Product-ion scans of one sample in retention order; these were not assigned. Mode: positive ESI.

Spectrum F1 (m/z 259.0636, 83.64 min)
{"ions": [[137.0829, 9], [139.1196, 6], [147.0343, 7], [156.9386, 45], [167.0486, 8], [173.0601, 10], [174.0487, 5], [175.1032, 5], [177.0771, 28], [183.0427, 5], [185.0817, 20], [187.1841, 4], [188.9913, 9], [191.0292, 5], [198.1452, 7], [199.1219, 24], [200.0485, 6], [212.2362, 7], [213.0463, 6], [216.2375, 7], [216.9768, 100], [218.0523, 5], [223.1490, 4], [230.2648, 10], [231.1098, 8], [240.1777, 30], [241.1415, 52], [242.1473, 25]]}

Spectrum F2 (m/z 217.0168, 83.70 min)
{"ions": [[115.1040, 5], [129.0240, 7], [155.0965, 39], [156.9705, 100], [157.9662, 5], [173.0703, 46], [175.1577, 10], [175.9991, 5], [198.1925, 5], [199.1483, 60]]}

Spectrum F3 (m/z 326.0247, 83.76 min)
{"ions": [[193.0648, 4], [264.9748, 12], [265.9632, 100], [267.0003, 30], [268.1537, 6], [284.1330, 4], [307.2305, 22], [308.2001, 27], [309.1478, 14]]}

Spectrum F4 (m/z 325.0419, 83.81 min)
{"ions": [[123.0254, 4], [137.0283, 4], [179.9981, 5], [180.9655, 12], [193.0808, 6], [209.0841, 6], [233.1215, 5], [237.1821, 9], [241.0370, 5], [243.0212, 10], [251.1498, 9], [263.1550, 5], [264.0642, 9], [264.9856, 100], [265.9798, 28], [267.0420, 32], [268.1771, 5], [279.1550, 8], [281.0688, 4], [283.1577, 12], [289.2547, 15], [306.3032, 18], [307.2079, 97]]}

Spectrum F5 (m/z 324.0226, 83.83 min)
{"ions": [[222.9762, 73], [264.0027, 38], [264.9866, 100]]}

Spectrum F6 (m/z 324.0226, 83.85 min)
{"ions": [[108.9491, 4], [137.0646, 5], [149.0479, 6], [178.9343, 8], [179.9526, 7], [193.1778, 8], [220.0696, 5], [235.1595, 5], [239.0006, 23], [249.1797, 7], [251.0544, 5], [261.0554, 5], [262.2749, 7], [263.1978, 16], [263.9917, 83], [264.9732, 54], [266.0922, 22], [267.1367, 7], [268.1675, 6], [278.2619, 5], [279.2474, 5], [281.0997, 10], [282.1304, 11], [295.2873, 6], [296.2087, 7], [305.2080, 41], [306.1718, 100], [307.1242, 27]]}

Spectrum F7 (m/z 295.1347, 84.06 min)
{"ions": [[123.0557, 8], [159.1235, 6], [177.1375, 6], [179.0227, 15], [192.9743, 4], [197.1722, 4], [207.0934, 8], [221.2583, 7], [233.2738, 5], [234.2271, 4], [235.1612, 34], [237.0953, 21], [249.2587, 5], [251.2107, 5], [253.1527, 8], [259.2264, 7], [267.2430, 7], [277.1487, 100], [278.2221, 13]]}

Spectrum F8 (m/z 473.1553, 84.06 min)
{"ions": [[103.0748, 8], [104.9921, 10], [116.9672, 10], [181.0863, 4], [195.0356, 76], [237.0821, 47], [296.9406, 7], [361.1554, 38], [399.2009, 6], [417.2173, 100]]}

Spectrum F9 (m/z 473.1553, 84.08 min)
{"ions": [[195.0955, 7], [237.0544, 100], [385.3386, 8], [388.1757, 8], [389.1837, 7], [391.1873, 8], [399.3964, 4], [413.2281, 23], [415.3124, 9], [417.2843, 72], [431.3778, 5], [454.4400, 10], [455.4321, 34], [456.3965, 8]]}

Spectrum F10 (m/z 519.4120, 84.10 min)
{"ions": [[249.1847, 6], [255.0535, 8], [281.2072, 5], [311.3193, 7], [357.2489, 8], [371.1400, 7], [384.8845, 6], [387.3172, 5], [413.0914, 4], [431.5031, 10], [433.9562, 9], [435.0755, 10], [437.1699, 16], [443.3157, 5], [445.3448, 12], [457.4255, 5], [459.2204, 45], [460.1871, 11], [461.2370, 26], [473.4004, 9], [475.3839, 8], [477.2604, 12], [483.3309, 12], [484.4696, 6], [501.4831, 100], [502.3882, 17], [503.2603, 8], [510.5661, 7]]}

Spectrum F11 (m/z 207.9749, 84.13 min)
{"ions": [[86.0271, 20], [97.0876, 6], [100.0358, 6], [108.0537, 6], [124.0928, 22], [124.9930, 9], [126.1069, 7], [136.0163, 20], [137.0443, 5], [147.1723, 4], [148.0819, 22], [150.0395, 7], [151.1095, 29], [153.0431, 5], [163.1182, 6], [164.2003, 13], [166.0903, 47], [166.9781, 12], [189.2318, 35], [190.0994, 100], [191.1978, 98], [191.8015, 6], [201.9369, 13]]}

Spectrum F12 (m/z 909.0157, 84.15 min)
{"ions": [[599.7267, 6], [604.9515, 6], [605.7900, 7], [606.8698, 6], [607.7943, 11], [609.6337, 5], [623.3883, 5], [625.6359, 41], [626.6957, 17], [627.5712, 25], [631.4910, 7], [635.7114, 12], [649.7661, 11], [653.6454, 9], [792.2089, 6], [820.3031, 5], [821.3568, 7], [823.9055, 20], [824.7423, 17], [825.8416, 5], [826.8824, 10], [847.8351, 9], [848.7399, 12], [849.7593, 89], [850.9185, 100], [851.7599, 16], [890.9049, 22], [891.8730, 26]]}

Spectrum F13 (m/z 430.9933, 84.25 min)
{"ions": [[98.9837, 100], [104.9918, 43], [208.9523, 19], [210.9505, 7], [311.2936, 73], [312.2967, 16], [316.9217, 5]]}

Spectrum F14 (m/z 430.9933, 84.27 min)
{"ions": [[104.9555, 25], [195.1555, 6], [208.9851, 9], [211.0930, 8], [237.1453, 19], [259.0981, 8], [289.1186, 6], [296.1004, 5], [311.3630, 73], [318.9259, 44], [320.9444, 100], [343.1088, 21], [345.2723, 6], [346.2351, 18], [347.2644, 5], [349.1233, 63], [357.1997, 9], [370.1966, 8], [371.2532, 43], [372.2603, 11], [373.1959, 32], [375.3963, 10], [387.3378, 12], [388.3816, 12], [395.3721, 7], [412.2959, 28], [413.3742, 70], [414.4118, 15]]}

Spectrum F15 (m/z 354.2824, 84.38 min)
{"ions": [[103.0259, 100], [175.0156, 49], [294.1700, 5], [336.3438, 22], [337.2680, 27]]}

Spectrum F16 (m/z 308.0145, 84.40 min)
{"ions": [[150.0297, 5], [177.8816, 13], [179.0660, 5], [193.7889, 5], [207.0933, 8], [211.2256, 5], [220.2397, 7], [223.0531, 5], [223.9731, 10], [233.1713, 8], [234.1126, 6], [247.1772, 5], [248.0819, 41], [249.2117, 11], [250.0542, 13], [251.0909, 10], [261.1689, 5], [262.1913, 10], [263.1177, 5], [265.2950, 8], [266.1776, 14], [266.9676, 58], [272.2586, 7], [279.2366, 9], [280.3003, 7], [289.2127, 29], [290.1807, 100], [291.1681, 51]]}

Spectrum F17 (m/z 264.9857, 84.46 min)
{"ions": [[221.9918, 8], [222.9760, 100], [223.9776, 36], [224.9783, 6], [264.9861, 77]]}

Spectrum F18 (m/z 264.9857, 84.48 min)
{"ions": [[81.0210, 4], [95.0553, 5], [105.0370, 6], [123.0767, 6], [125.0088, 4], [135.1247, 6], [137.0915, 9], [149.0701, 9], [151.0807, 9], [153.0835, 5], [163.0245, 7], [165.1420, 5], [177.1494, 12], [181.0777, 9], [191.1094, 9], [193.1209, 10], [205.0701, 18], [207.0391, 14], [209.0841, 6], [219.1323, 15], [221.1666, 5], [222.0827, 5], [223.1383, 6], [229.1701, 6], [237.1755, 9], [246.0904, 19], [247.1610, 100], [248.1360, 10]]}

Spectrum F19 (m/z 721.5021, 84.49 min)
{"ions": [[184.0728, 100], [185.0763, 6], [200.0532, 4], [206.9646, 5], [230.8751, 4], [231.2382, 5], [400.9955, 9], [480.8032, 6], [652.2755, 5], [658.7216, 6], [675.2836, 4]]}

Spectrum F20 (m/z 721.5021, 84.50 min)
{"ions": [[183.9605, 32], [465.3947, 14], [469.3646, 11], [580.5090, 10], [589.5200, 15], [594.4971, 11], [597.6334, 21], [623.6067, 13], [632.6804, 10], [633.3336, 15], [635.3589, 13], [636.4827, 23], [637.2051, 26], [639.1546, 30], [640.1230, 13], [644.3211, 13], [660.6722, 22], [661.5269, 72], [662.4873, 20], [663.4952, 25], [677.2486, 19], [678.2137, 11], [679.5091, 12], [685.7462, 18], [702.7321, 29], [703.6776, 100], [704.5309, 27], [705.7982, 12]]}

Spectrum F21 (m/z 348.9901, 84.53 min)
{"ions": [[81.0571, 5], [133.1676, 7], [137.0656, 9], [163.1692, 5], [178.9756, 6], [187.0209, 13], [195.1331, 13], [205.1203, 5], [211.1175, 6], [237.2886, 9], [243.1362, 5], [247.1277, 10], [261.1307, 7], [264.0889, 5], [265.1263, 5], [266.8937, 25], [277.2542, 5], [289.1085, 40], [291.1245, 16], [292.2475, 5], [303.3062, 9], [305.1294, 16], [307.0605, 22], [313.2804, 17], [321.3206, 8], [330.4033, 9], [331.2159, 100], [332.1527, 13]]}

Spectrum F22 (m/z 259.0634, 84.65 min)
{"ions": [[90.0182, 6], [137.1303, 5], [156.9566, 35], [174.0772, 5], [175.0955, 5], [177.1116, 11], [184.9927, 14], [189.0995, 4], [198.1695, 15], [199.0163, 19], [201.1377, 5], [202.1711, 9], [203.0429, 8], [214.2353, 4], [215.1601, 12], [216.1947, 11], [216.9725, 100], [217.8801, 5], [223.1444, 5], [229.0440, 5], [231.2073, 16], [241.1668, 38], [242.1716, 19]]}

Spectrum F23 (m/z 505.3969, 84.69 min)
{"ions": [[269.1693, 5], [277.1671, 5], [341.1174, 5], [370.6852, 6], [373.2810, 7], [387.2538, 5], [399.2894, 4], [411.3396, 4], [417.4726, 12], [420.1044, 10], [421.1551, 6], [423.2013, 20], [431.3871, 5], [443.2990, 7], [445.3024, 37], [446.2841, 12], [447.2880, 17], [448.3409, 5], [461.4116, 8], [462.3858, 5], [463.3988, 10], [469.5734, 9], [470.4579, 7], [486.7685, 10], [487.5901, 100], [488.4811, 28], [489.3121, 8], [497.0100, 40]]}

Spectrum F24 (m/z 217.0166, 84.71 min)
{"ions": [[111.0531, 5], [155.0565, 27], [157.0606, 100], [157.9767, 7], [161.1023, 5], [173.0181, 37], [174.1273, 4], [175.1001, 7], [176.0903, 4], [181.0618, 5], [189.0751, 6], [198.0851, 5], [199.0676, 43]]}

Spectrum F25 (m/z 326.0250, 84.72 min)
{"ions": [[98.9837, 10], [223.9942, 28], [224.9784, 57], [233.0360, 5], [249.9736, 13], [266.0050, 12], [266.9859, 100], [267.0099, 22], [267.9922, 8]]}

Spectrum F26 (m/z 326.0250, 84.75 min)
{"ions": [[133.0480, 5], [137.0274, 7], [177.0243, 5], [183.0594, 6], [197.0427, 7], [245.0909, 10], [250.9661, 25], [253.1688, 10], [267.0051, 100], [268.1485, 5], [269.0748, 6], [281.2961, 4], [285.1631, 5], [291.2685, 4], [308.2127, 9], [309.1935, 30], [310.2730, 5]]}

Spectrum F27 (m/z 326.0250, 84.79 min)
{"ions": [[137.0837, 5], [238.1843, 4], [240.9205, 7], [252.1736, 4], [265.1489, 8], [265.9784, 100], [266.9641, 39], [268.2103, 8], [280.1657, 6], [284.2004, 5], [289.3140, 6], [290.2040, 4], [307.1923, 34], [308.1824, 50], [309.2770, 9]]}

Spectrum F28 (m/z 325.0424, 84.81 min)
{"ions": [[177.1081, 4], [181.0939, 9], [193.0359, 9], [197.1998, 5], [209.1435, 5], [223.2271, 5], [237.1627, 8], [243.1009, 8], [251.1499, 5], [263.2989, 9], [265.0415, 100], [266.0196, 32], [267.1064, 22], [268.2158, 6], [279.2071, 12], [281.1318, 6], [282.2061, 5], [283.2578, 10], [289.0596, 10], [306.3319, 24], [307.2628, 78], [308.2815, 7]]}

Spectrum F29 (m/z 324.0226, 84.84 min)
{"ions": [[222.9761, 25], [238.9995, 5], [264.0027, 42], [264.9865, 100]]}

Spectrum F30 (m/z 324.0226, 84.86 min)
{"ions": [[81.0329, 4], [178.9958, 11], [180.0997, 15], [181.0858, 5], [224.2573, 9], [235.2249, 8], [239.0724, 34], [250.2312, 9], [261.2458, 9], [262.1821, 5], [264.1873, 72], [265.0180, 54], [266.1046, 18], [267.2818, 10], [268.1342, 8], [277.3210, 9], [278.2787, 6], [279.2631, 11], [280.1966, 5], [281.2436, 7], [282.2257, 16], [288.3379, 7], [289.2713, 4], [305.2960, 51], [306.2907, 100], [307.2442, 29]]}

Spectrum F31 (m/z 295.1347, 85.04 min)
{"ions": [[123.0607, 7], [137.0335, 7], [148.9426, 4], [179.0439, 11], [181.0457, 4], [207.0584, 10], [217.1882, 4], [221.1450, 6], [235.0546, 28], [237.0497, 27], [239.0946, 7], [249.2452, 13], [251.1323, 5], [253.0758, 9], [259.1443, 12], [277.1015, 100], [278.1016, 10]]}

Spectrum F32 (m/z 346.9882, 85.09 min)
{"ions": [[92.0620, 14], [95.0855, 14], [99.8519, 11], [101.0682, 14], [104.9919, 100], [105.8875, 11], [115.9632, 15], [136.0430, 14], [157.0307, 14], [184.9850, 17], [203.1039, 13], [271.9850, 13], [286.9792, 25], [304.3266, 14], [321.1188, 12], [329.1768, 17]]}

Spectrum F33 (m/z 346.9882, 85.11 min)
{"ions": [[123.1305, 10], [149.0049, 4], [161.0718, 5], [177.2030, 5], [187.0017, 13], [205.1764, 5], [209.2004, 5], [231.2637, 6], [259.2339, 8], [265.0064, 16], [275.1978, 5], [287.0913, 42], [289.1775, 18], [290.1719, 5], [291.2021, 7], [300.1979, 4], [301.3476, 16], [304.1322, 7], [305.1129, 7], [311.2381, 9], [319.2996, 7], [329.1395, 100], [330.2879, 19]]}

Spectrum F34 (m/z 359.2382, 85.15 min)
{"ions": [[137.0942, 19], [139.0625, 7], [157.0444, 10], [163.1531, 10], [178.8881, 27], [197.1161, 12], [213.2087, 17], [227.1284, 10], [238.0784, 11], [241.2424, 8], [269.2653, 8], [271.1693, 11], [274.1420, 13], [277.1303, 12], [284.3361, 8], [285.2665, 21], [299.1675, 34], [300.0017, 10], [301.1691, 43], [301.9501, 13], [303.2500, 14], [313.3497, 13], [316.0893, 13], [317.1934, 23], [331.3794, 9], [341.2071, 100], [342.2812, 48], [350.9153, 12]]}

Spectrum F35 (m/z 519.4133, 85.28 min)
{"ions": [[311.2131, 7], [347.3446, 5], [349.1725, 5], [387.2990, 7], [389.3413, 6], [405.4707, 5], [419.3168, 6], [431.4440, 9], [433.1059, 7], [434.3615, 15], [435.1321, 12], [437.1901, 16], [438.1052, 7], [445.3968, 13], [448.2623, 5], [457.3864, 8], [458.6664, 9], [459.3631, 45], [460.3670, 13], [461.2904, 33], [473.4500, 9], [475.4571, 8], [476.4918, 7], [483.4532, 8], [501.4739, 100], [502.3998, 26], [503.4139, 12], [510.2114, 11]]}

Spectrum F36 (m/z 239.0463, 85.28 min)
{"ions": [[116.9676, 64], [117.9709, 24], [138.0001, 45], [161.9999, 24], [179.0266, 48], [180.9946, 27], [182.1533, 13], [195.0356, 45], [196.0391, 100], [196.1686, 5], [197.0402, 57], [222.1841, 5]]}

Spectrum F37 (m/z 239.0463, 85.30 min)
{"ions": [[133.0117, 6], [177.1272, 5], [179.0078, 100], [181.1135, 7], [182.1400, 12], [193.0731, 6], [194.9544, 34], [196.0028, 72], [196.9938, 52], [203.1925, 4], [221.0841, 53], [222.1846, 13]]}

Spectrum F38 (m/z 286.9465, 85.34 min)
{"ions": [[104.8929, 100], [155.0210, 6], [176.9946, 12], [205.0147, 23], [223.2097, 7], [226.1330, 6], [227.0618, 15], [227.9750, 11], [228.9869, 23], [244.0406, 7], [245.0643, 15], [252.1569, 5], [268.2704, 14], [269.1958, 38], [270.1691, 11]]}

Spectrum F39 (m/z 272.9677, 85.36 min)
{"ions": [[96.9860, 28], [143.9830, 44], [153.0872, 41], [185.0121, 34], [215.1785, 38], [218.0304, 55], [255.1745, 100], [261.8498, 35], [267.0056, 32]]}

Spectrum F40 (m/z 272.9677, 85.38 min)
{"ions": [[123.1098, 5], [135.1705, 5], [145.0510, 12], [163.9995, 8], [173.1236, 6], [177.1700, 5], [183.0349, 5], [188.0553, 28], [190.1457, 5], [191.1516, 21], [199.1687, 13], [200.9945, 8], [212.1118, 5], [213.1790, 38], [214.1200, 6], [215.1410, 35], [217.2577, 11], [227.2758, 13], [229.2394, 16], [230.2057, 13], [231.1749, 11], [237.2103, 6], [245.2655, 19], [255.2574, 100], [256.1046, 37]]}

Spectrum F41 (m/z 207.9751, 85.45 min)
{"ions": [[95.9945, 14], [102.1202, 6], [116.0254, 8], [122.1641, 8], [124.0307, 13], [125.1569, 14], [126.1035, 13], [134.1320, 10], [135.0674, 9], [138.1850, 8], [148.0662, 21], [149.1029, 32], [150.0805, 49], [151.1788, 27], [152.1891, 41], [161.1788, 18], [162.0954, 24], [162.9018, 13], [163.9303, 17], [165.0556, 23], [166.2114, 87], [166.9571, 72], [171.0602, 11], [180.1703, 49], [189.1920, 57], [190.1700, 100], [191.0640, 72], [193.0333, 12]]}

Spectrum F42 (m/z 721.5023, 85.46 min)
{"ions": [[184.0728, 100], [185.0767, 8], [194.8496, 7], [208.0631, 6], [218.1096, 6], [303.7884, 5], [354.3293, 6], [400.9957, 21], [577.4439, 6], [578.6974, 6], [592.3582, 6], [657.8603, 7]]}

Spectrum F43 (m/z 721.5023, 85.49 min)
{"ions": [[184.0266, 17], [237.1362, 7], [353.3837, 7], [465.3930, 8], [469.9949, 8], [485.5084, 8], [537.4398, 7], [547.3072, 9], [580.4230, 7], [591.2784, 6], [595.5441, 12], [635.7023, 16], [636.3800, 25], [637.1509, 12], [638.6109, 6], [639.4194, 27], [640.5104, 6], [649.8421, 8], [661.5480, 58], [662.9012, 14], [663.6600, 17], [677.5142, 6], [678.7630, 7], [685.5935, 14], [686.6258, 8], [703.5074, 100], [704.5565, 27], [713.4193, 10]]}

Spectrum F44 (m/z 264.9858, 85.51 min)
{"ions": [[221.9922, 8], [222.9762, 100], [223.9777, 37], [224.9785, 7], [264.9863, 84]]}

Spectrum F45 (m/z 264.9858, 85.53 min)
{"ions": [[109.1000, 8], [123.1210, 6], [137.1713, 4], [141.0594, 4], [149.1953, 8], [161.0324, 5], [163.1145, 6], [177.1783, 8], [191.1898, 7], [205.2246, 15], [207.0116, 15], [209.1532, 7], [223.1344, 6], [229.1764, 7], [246.3110, 14], [247.1978, 100], [248.0739, 5]]}

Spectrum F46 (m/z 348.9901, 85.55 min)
{"ions": [[105.0642, 5], [123.0520, 9], [137.0462, 11], [186.9355, 8], [195.0402, 15], [205.1781, 7], [233.0602, 6], [245.2384, 9], [249.2987, 9], [261.2426, 15], [265.1396, 7], [267.0838, 44], [271.1848, 7], [275.1419, 9], [278.2289, 10], [285.1873, 6], [288.2229, 13], [289.1718, 33], [290.2472, 6], [291.0855, 27], [303.2900, 13], [305.0679, 15], [306.2954, 12], [307.3064, 17], [313.2466, 7], [330.3301, 9], [331.2707, 100], [332.2881, 9]]}

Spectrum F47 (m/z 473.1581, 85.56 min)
{"ions": [[95.0920, 4], [103.0748, 6], [104.9912, 7], [107.9665, 7], [116.9675, 20], [181.0832, 5], [195.0356, 100], [201.9071, 4], [209.0765, 6], [219.8053, 5], [237.0821, 22], [296.9410, 12], [297.1663, 5], [305.0930, 15], [319.1085, 5], [351.8523, 4], [359.4133, 5], [361.1561, 63], [386.8456, 6], [398.2753, 5], [399.2007, 6], [404.2850, 5], [417.2177, 68], [448.0530, 4], [470.0766, 4]]}

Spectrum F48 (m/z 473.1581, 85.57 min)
{"ions": [[195.0338, 8], [236.9955, 100], [287.1862, 5], [329.1603, 4], [387.9261, 5], [389.1365, 5], [391.0895, 9], [399.2624, 5], [413.3459, 13], [415.1763, 13], [417.2015, 82], [429.3917, 4], [431.1182, 5], [437.2816, 4], [454.2674, 9], [455.3651, 42], [456.3475, 8]]}

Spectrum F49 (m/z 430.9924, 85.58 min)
{"ions": [[95.0846, 4], [98.9837, 100], [104.9919, 52], [208.9527, 26], [210.9494, 12], [311.2938, 82], [312.2967, 15], [343.0108, 5]]}

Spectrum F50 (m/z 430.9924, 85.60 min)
{"ions": [[104.8901, 13], [205.0952, 7], [208.9582, 20], [211.0044, 17], [231.2574, 6], [237.0785, 28], [258.9295, 10], [269.1458, 12], [285.1613, 6], [311.3110, 100], [312.3706, 21], [314.3469, 6], [318.9335, 51], [321.0073, 87], [343.1922, 21], [346.2033, 12], [348.9921, 55], [359.2819, 6], [369.3991, 7], [371.1780, 32], [373.1239, 28], [385.3745, 8], [387.2363, 12], [389.0753, 8], [395.2585, 13], [412.3275, 18], [413.3430, 79], [414.3064, 8]]}

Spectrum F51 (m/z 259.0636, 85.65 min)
{"ions": [[97.0155, 5], [114.8840, 6], [141.0507, 5], [156.9125, 32], [171.0399, 7], [174.1020, 12], [176.1103, 6], [177.0853, 7], [185.0461, 11], [198.1938, 22], [199.1834, 22], [199.9610, 5], [202.2567, 6], [212.0718, 5], [213.0697, 5], [215.1064, 5], [216.1593, 10], [217.0234, 100], [223.2413, 9], [241.2456, 49], [242.1866, 27]]}

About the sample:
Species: Homo sapiens
MS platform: LTQ Orbitrap Velos
Treatment: MERS-CoV delta16 mutant infection
Material: Calu-3 2B4 cells
Time: 0 hours
Method: lipidomics, positive mode
Title: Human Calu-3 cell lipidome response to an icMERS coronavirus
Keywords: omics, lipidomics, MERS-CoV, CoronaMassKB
